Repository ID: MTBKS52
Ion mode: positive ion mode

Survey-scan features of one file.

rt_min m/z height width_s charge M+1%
13.54 531.279 3.7e1 6 - -
13.54 530.400 3.2e1 6 - -
13.54 839.493 3.0e1 5 - -
13.54 100.012 1.8e1 12 - -
13.55 894.489 5.3e1 13 - -
13.55 888.525 3.7e1 7 1 68
13.55 947.520 1.9e1 8 - -
13.56 186.975 3.1e1 6 - -
13.56 223.989 1.8e1 6 - -
13.56 529.390 6.5e1 8 - -
13.56 888.538 3.3e1 9 1 76
13.56 418.240 1.9e1 6 - -
13.57 711.204 3.3e1 4 - -
13.57 633.422 1.9e1 6 - -
13.58 304.974 3.7e1 12 - -
13.58 336.326 2.8e1 5 - -
13.59 263.240 2.9e1 5 - -
13.60 491.276 8.1e1 18 - -
13.60 531.271 4.5e1 12 - -
13.60 839.509 3.6e1 3 - -
13.60 536.184 2.9e1 9 - -
13.60 464.212 2.1e1 5 - -
13.61 509.290 5.7e1 12 - -
13.61 507.252 3.4e1 8 - -
13.61 542.195 2.6e1 5 - -
13.61 540.190 6.7e1 6 - -
13.61 895.474 3.0e1 8 - -
13.61 1022.450 3.0e1 8 - -
13.61 182.963 2.2e1 3 - -
13.62 987.522 7.9e1 8 - -
13.62 511.229 5.5e1 12 - -
13.62 484.274 3.6e1 8 - -
13.62 536.194 3.4e1 11 - -
13.62 1019.441 2.6e1 5 - -
13.62 492.278 2.3e1 7 - -
13.62 474.276 1.8e1 5 - -
13.63 711.213 4.7e1 6 - -
13.63 534.274 2.6e1 7 - -
13.64 1021.453 7.0e1 7 1 59
13.64 537.192 5.2e1 15 - -
13.64 527.230 2.8e1 9 - -
13.64 534.280 2.8e1 4 - -
13.65 578.195 4.9e1 15 1 37
13.65 713.201 2.9e1 7 - -
13.65 1024.462 2.4e1 6 - -
13.65 113.013 2.3e1 7 - -
13.66 917.511 6.5e1 12 1 52
13.66 271.093 5.3e1 14 - -
13.66 991.554 3.6e1 6 - -
13.66 291.607 3.2e1 13 - -
13.66 580.214 3.0e1 6 - -
13.66 512.224 2.9e1 10 2 45
13.66 300.979 2.6e1 20 - -
13.66 840.510 2.1e1 7 - -
13.66 110.020 2.0e1 4 - -
13.67 270.094 8.6e1 15 - -
13.67 511.723 2.6e1 10 - -
13.67 691.430 2.0e1 7 1 60
13.67 290.610 6.7e1 19 - -
13.67 988.517 4.4e1 11 - -
13.67 484.268 3.4e1 4 - -
13.67 270.599 2.8e1 5 - -
13.68 473.269 4.4e1 5 - -
13.69 184.989 4.2e1 7 - -
13.69 685.116 1.9e1 2 - -
13.70 277.216 4.7e1 5 - -
13.71 141.969 3.3e1 4 - -
13.72 540.197 5.4e1 5 - -
13.72 457.233 5.2e1 19 - -
13.72 115.965 2.8e1 16 - -
13.72 691.419 1.9e1 4 - -
13.72 607.252 3.4e1 5 - -
13.72 839.510 3.3e1 8 - -
13.72 376.321 3.3e1 3 - -
13.72 291.610 1.9e1 5 - -
13.73 491.179 2.6e1 3 - -
13.75 418.244 3.1e1 17 - -
13.77 747.432 6.5e1 10 1 42
13.78 263.239 4.6e1 11 - -
13.78 546.385 2.6e1 9 1 38
13.78 101.071 2.1e1 16 - -
13.78 271.097 2.1e1 4 - -
13.78 143.960 4.7e1 6 - -
13.78 141.985 3.7e1 11 - -
13.79 563.403 2.8e1 2 - -
13.80 546.376 2.7e1 5 - -
13.81 493.168 1.9e1 3 - -
13.81 223.988 1.8e1 12 - -
13.82 101.069 1.8e1 4 - -
13.83 100.013 2.0e1 4 - -
13.83 457.230 4.2e1 4 - -
13.85 457.236 4.3e1 19 - -
13.85 182.969 2.2e1 3 - -
13.85 312.268 2.2e1 7 - -
13.86 184.988 5.4e1 9 - -
13.86 143.960 4.6e1 2 - -
13.86 897.442 1.8e1 6 - -
13.88 491.168 3.2e1 7 - -
13.89 186.980 3.5e1 14 - -
13.89 165.992 2.0e1 11 - -
13.90 840.497 2.0e1 5 - -
13.91 284.910 1.8e1 7 - -
13.93 182.965 3.1e1 5 - -
13.94 223.992 1.9e1 10 - -
13.94 417.244 6.1e1 7 - -
13.94 140.995 4.2e1 20 - -
13.94 113.015 3.4e1 21 - -
13.95 245.884 2.8e1 5 - -
13.96 243.887 4.8e1 14 - -
13.96 112.517 3.7e1 45 - -
13.99 633.419 3.0e1 4 - -
14.00 600.414 3.2e1 5 - -
14.00 616.410 3.2e1 4 - -
14.01 184.987 6.4e1 16 - -
14.01 633.411 3.1e1 3 1 39
14.01 141.959 2.9e1 6 - -
14.01 840.503 1.9e1 3 - -
14.04 140.997 4.0e1 4 - -
14.04 145.958 2.1e1 2 - -
14.05 284.913 2.5e1 9 - -
14.05 491.170 2.3e1 7 - -
14.05 245.883 1.8e1 4 - -
14.06 355.284 6.0e1 7 1 35
14.06 143.961 5.2e1 13 - -
14.06 115.967 2.6e1 14 - -
14.07 186.983 3.6e1 5 - -
14.09 245.227 4.4e1 7 - -
14.09 142.989 1.8e1 6 - -
14.10 245.879 2.0e1 11 - -
14.11 617.403 2.9e1 3 - -
14.11 397.380 2.6e1 3 - -
14.12 182.968 3.1e1 4 - -
14.12 452.405 1.8e1 5 - -
14.13 243.882 3.8e1 4 - -
14.13 301.214 2.2e1 3 - -
14.13 895.415 2.0e1 6 - -
14.14 610.369 4.7e1 3 - -
14.14 235.175 3.4e1 6 - -
14.14 141.986 3.2e1 21 - -
14.14 635.361 2.3e1 5 - -
14.14 611.365 2.3e1 5 - -
14.14 223.172 2.2e1 6 - -
14.14 223.992 2.1e1 7 - -
14.15 333.148 6.9e1 6 - -
14.15 225.041 3.5e1 4 - -
14.15 339.151 2.7e1 5 - -
14.15 123.119 2.7e1 4 - -
14.15 195.140 2.5e1 4 - -
14.15 281.086 1.9e1 4 - -
14.16 261.221 8.3e1 4 1 23
14.16 109.101 2.7e1 7 - -
14.16 435.073 2.7e1 5 - -
14.16 227.051 2.6e1 4 - -
14.16 896.417 2.2e1 5 - -
14.16 600.419 5.2e1 2 - -
14.16 839.500 4.5e1 29 - -
14.16 616.407 4.2e1 3 - -
14.16 457.229 3.4e1 5 - -
14.17 1049.594 2.2e1 4 - -
14.18 1047.611 7.2e1 3 - -
14.18 1046.607 5.1e1 4 - -
14.20 269.084 2.8e1 4 - -
14.21 1095.662 6.8e1 3 - -
14.21 691.405 6.6e1 7 - -
14.21 738.428 5.7e1 6 - -
14.21 765.392 5.4e1 4 - -
14.21 184.989 4.8e1 6 - -
14.21 871.322 2.0e1 5 - -
14.21 165.994 1.9e1 3 - -
14.21 759.523 1.8e1 7 - -
14.22 806.381 5.0e1 7 - -
14.22 741.915 4.7e1 5 - -
14.22 731.465 3.3e1 3 - -
14.22 609.364 2.9e1 6 - -
14.22 737.912 2.5e1 5 - -
14.22 627.344 7.3e1 9 - -
14.22 749.421 6.2e1 9 1 41
14.22 867.307 5.8e1 4 - -
14.22 764.385 5.5e1 8 - -
14.22 811.533 4.7e1 5 1 62
14.22 272.194 3.4e1 6 - -
14.22 701.373 3.1e1 8 - -
14.22 569.336 2.6e1 4 - -
14.22 186.980 2.4e1 4 - -
14.23 487.343 4.4e1 4 - -
14.23 725.410 4.2e1 4 - -
14.23 726.401 3.4e1 6 - -
14.23 831.283 3.2e1 4 - -
14.23 1446.925 1.9e1 4 - -
14.24 513.393 5.4e1 5 - -
14.24 807.389 4.6e1 6 - -
14.24 1096.653 4.5e1 5 2 70
14.24 869.310 3.1e1 5 - -
14.24 767.887 2.6e1 5 - -
14.24 626.820 2.4e1 3 - -
14.24 1451.402 2.0e1 4 - -
14.24 407.281 2.0e1 3 - -
14.25 448.262 6.3e1 3 - -
14.25 505.354 3.9e1 5 - -
14.25 798.546 2.9e1 7 - -
14.25 868.318 2.7e1 3 - -
14.25 253.183 2.5e1 7 - -
14.25 849.310 2.4e1 6 - -
14.25 850.324 2.3e1 3 - -
14.25 717.397 2.2e1 7 - -
14.25 801.423 1.9e1 6 - -
14.26 625.330 5.9e1 7 - -
14.26 261.225 2.5e1 4 - -
14.26 354.279 2.3e1 4 - -
14.26 337.151 2.3e1 5 - -
14.27 831.302 3.6e1 6 - -
14.27 650.413 2.8e1 4 - -
14.27 814.389 6.5e1 5 - -
14.27 551.421 6.0e1 4 - -
14.27 1249.650 3.9e1 7 1 82
14.27 626.831 2.5e1 4 - -
14.28 353.269 7.9e1 6 - -
14.28 625.825 3.8e1 8 - -
14.28 1194.730 2.6e1 6 - -
14.28 587.368 2.4e1 4 - -
14.29 581.399 8.0e1 5 1 43
14.29 355.282 7.7e1 6 - -
14.29 769.389 6.4e1 9 - -
14.29 597.396 4.4e1 5 - -
14.29 1193.743 3.6e1 6 - -
14.29 167.105 3.2e1 6 - -
14.29 565.402 2.7e1 4 - -
14.29 377.263 2.6e1 4 - -
14.29 507.185 2.4e1 4 - -
14.29 869.327 2.3e1 3 - -
14.29 1252.649 2.2e1 5 - -
14.29 798.535 2.2e1 4 - -
14.30 383.254 6.9e1 4 - -
14.30 245.225 4.7e1 6 - -
14.30 598.395 4.6e1 5 - -
14.30 561.336 4.0e1 5 - -
14.30 631.400 2.7e1 6 - -
14.30 632.399 2.0e1 4 - -
14.31 573.394 7.4e1 5 1 47
14.31 598.404 4.5e1 5 - -
14.31 186.983 2.6e1 4 - -
14.31 639.405 2.4e1 6 - -
14.31 893.459 2.2e1 5 - -
14.32 143.961 4.9e1 10 - -
14.32 655.406 3.3e1 3 - -
14.32 291.196 2.3e1 4 - -
14.32 343.223 2.1e1 5 - -
14.33 140.995 3.6e1 10 - -
14.33 895.424 2.7e1 3 - -
14.33 299.202 2.0e1 6 - -
14.37 143.959 5.1e1 13 - -
14.37 101.072 2.5e1 8 - -
14.37 291.605 1.8e1 4 - -
14.38 112.518 2.4e1 2 - -
14.38 483.276 5.2e1 5 - -
14.38 182.966 3.2e1 8 - -
14.38 502.220 2.3e1 5 - -
14.38 538.191 1.8e1 7 - -
14.39 540.184 6.6e1 6 - -
14.39 542.193 3.3e1 3 - -
14.39 536.190 2.9e1 3 - -
14.39 1021.457 2.3e1 7 - -
14.41 1023.456 2.2e1 4 - -
14.41 641.120 2.2e1 5 - -
14.42 243.886 4.4e1 9 - -
14.42 245.883 2.2e1 10 - -
14.43 113.015 3.6e1 27 - -
14.44 302.977 3.6e1 10 - -
14.44 186.985 2.4e1 3 - -
14.44 142.989 2.0e1 10 - -
14.44 433.238 1.8e1 5 - -
14.44 542.182 2.9e1 3 - -
14.44 600.410 2.2e1 4 - -
14.45 967.529 2.2e1 4 - -
14.45 618.424 1.8e1 5 - -
14.46 639.126 4.3e1 9 - -
14.46 527.237 3.3e1 9 - -
14.46 641.110 2.3e1 5 - -
14.47 374.303 2.1e1 5 - -
14.48 140.997 3.7e1 12 - -
14.48 367.187 3.6e1 4 - -
14.48 578.189 2.7e1 3 - -
14.49 352.317 3.0e1 5 - -
14.49 112.515 2.6e1 8 - -
14.50 1023.453 3.1e1 3 - -
14.51 578.199 2.7e1 6 - -
14.52 243.882 3.8e1 5 - -
14.54 687.132 2.4e1 4 - -
14.55 1022.455 3.2e1 10 - -
14.55 337.270 2.6e1 4 - -
14.55 758.526 2.5e1 2 - -
14.55 506.473 2.0e1 4 - -
14.56 291.611 2.9e1 13 - -
14.56 115.965 2.8e1 21 - -
14.56 640.126 2.2e1 3 - -
14.56 564.540 2.0e1 7 - -
14.57 314.276 3.6e1 4 - -
14.57 245.883 2.2e1 5 - -
14.57 145.954 1.9e1 6 - -
14.58 988.527 3.3e1 12 - -
14.59 511.734 2.1e1 10 - -
14.59 687.123 2.0e1 3 - -
14.59 592.570 1.9e1 6 - -
14.59 540.688 1.9e1 5 - -
14.59 639.412 1.8e1 4 - -
14.60 314.282 3.6e1 4 - -
14.60 580.580 2.3e1 9 - -
14.61 257.270 7.1e1 6 - -
14.61 542.192 5.2e1 16 - -
14.61 290.608 4.6e1 14 - -
14.61 502.723 2.8e1 4 - -
14.61 1009.498 2.4e1 7 - -
14.61 550.527 2.1e1 7 - -
14.62 543.195 4.1e1 9 - -
14.62 140.995 3.7e1 9 - -
14.62 948.537 1.9e1 7 - -
14.63 352.320 3.0e1 7 - -
14.63 613.220 1.9e1 4 - -
14.65 967.552 8.6e1 18 - -
14.65 314.276 5.5e1 2 - -
14.65 433.233 4.3e1 16 - -
14.65 502.217 3.8e1 18 - -
14.65 352.325 2.9e1 5 - -
14.65 606.601 2.2e1 4 - -
14.65 966.543 8.0e1 15 - -
14.65 271.093 8.0e1 19 - -
14.65 738.391 7.1e1 4 - -
14.65 537.189 3.7e1 20 - -
14.65 536.189 2.5e1 9 - -
14.65 388.139 2.4e1 3 - -
14.65 620.602 2.3e1 3 - -
14.65 508.478 1.8e1 7 - -
14.66 302.980 5.8e1 11 - -
14.66 497.311 5.5e1 11 1 38
14.66 511.224 4.3e1 20 - -
14.66 721.369 4.1e1 4 - -
14.66 1101.540 2.7e1 4 - -
14.66 1025.459 2.7e1 10 - -
14.66 589.747 1.9e1 3 - -
14.67 754.508 7.0e1 6 - -
14.67 383.184 6.1e1 7 2 50
14.67 947.521 3.6e1 7 - -
14.67 536.181 3.0e1 9 - -
14.67 1141.531 2.9e1 4 - -
14.67 711.211 1.9e1 4 - -
14.67 1123.385 1.9e1 6 - -
14.67 609.191 1.9e1 5 - -
14.67 1011.511 1.9e1 5 - -
14.68 616.409 6.6e1 12 - -
14.68 547.401 5.5e1 3 - -
14.68 639.404 5.5e1 7 - -
14.68 705.379 5.0e1 5 - -
14.68 290.612 4.4e1 4 - -
14.68 512.229 3.7e1 20 - -
14.68 811.378 3.4e1 4 - -
14.68 482.471 2.5e1 4 - -
14.68 649.404 2.2e1 5 - -
14.68 625.818 2.1e1 10 - -
14.68 272.095 2.0e1 7 - -
14.69 540.193 8.4e1 25 - -
14.69 617.418 8.1e1 8 - -
14.69 625.318 7.2e1 7 1 34
14.69 705.392 5.7e1 3 - -
14.69 691.442 4.9e1 5 1 42
14.69 624.317 4.6e1 6 - -
14.69 510.495 3.1e1 4 - -
14.69 625.828 2.5e1 6 2 96
14.69 741.498 2.2e1 4 - -
14.69 674.432 2.2e1 6 - -
14.69 692.429 2.1e1 5 - -
14.69 747.424 1.9e1 4 - -
14.69 1248.652 1.9e1 6 - -
14.69 502.720 1.8e1 3 - -
14.70 483.271 8.1e1 28 - -
14.70 990.529 2.8e1 10 1 56
14.70 755.501 2.6e1 4 - -
14.70 949.520 2.0e1 4 - -
14.71 1021.457 7.6e1 14 - -
14.71 599.410 7.3e1 9 1 44
14.71 1023.474 6.6e1 6 - -
14.71 624.827 3.0e1 6 - -
14.71 503.223 2.9e1 5 - -
14.71 592.581 2.6e1 5 - -
14.71 528.318 2.6e1 10 - -
14.71 767.459 2.3e1 3 - -
14.71 468.449 2.0e1 7 - -
14.71 1023.457 6.3e1 9 - -
14.71 502.212 3.7e1 3 - -
14.71 384.182 2.4e1 4 - -
14.71 578.567 2.1e1 7 - -
14.72 449.264 7.2e1 5 - -
14.72 576.545 2.0e1 12 - -
14.73 1022.448 3.5e1 3 - -
14.73 186.983 3.3e1 11 - -
14.73 291.607 2.7e1 10 - -
14.73 271.596 2.5e1 7 - -
14.74 989.532 5.4e1 14 - -
14.74 508.266 3.6e1 3 - -
14.74 541.396 2.6e1 3 - -
14.74 511.736 2.0e1 4 - -
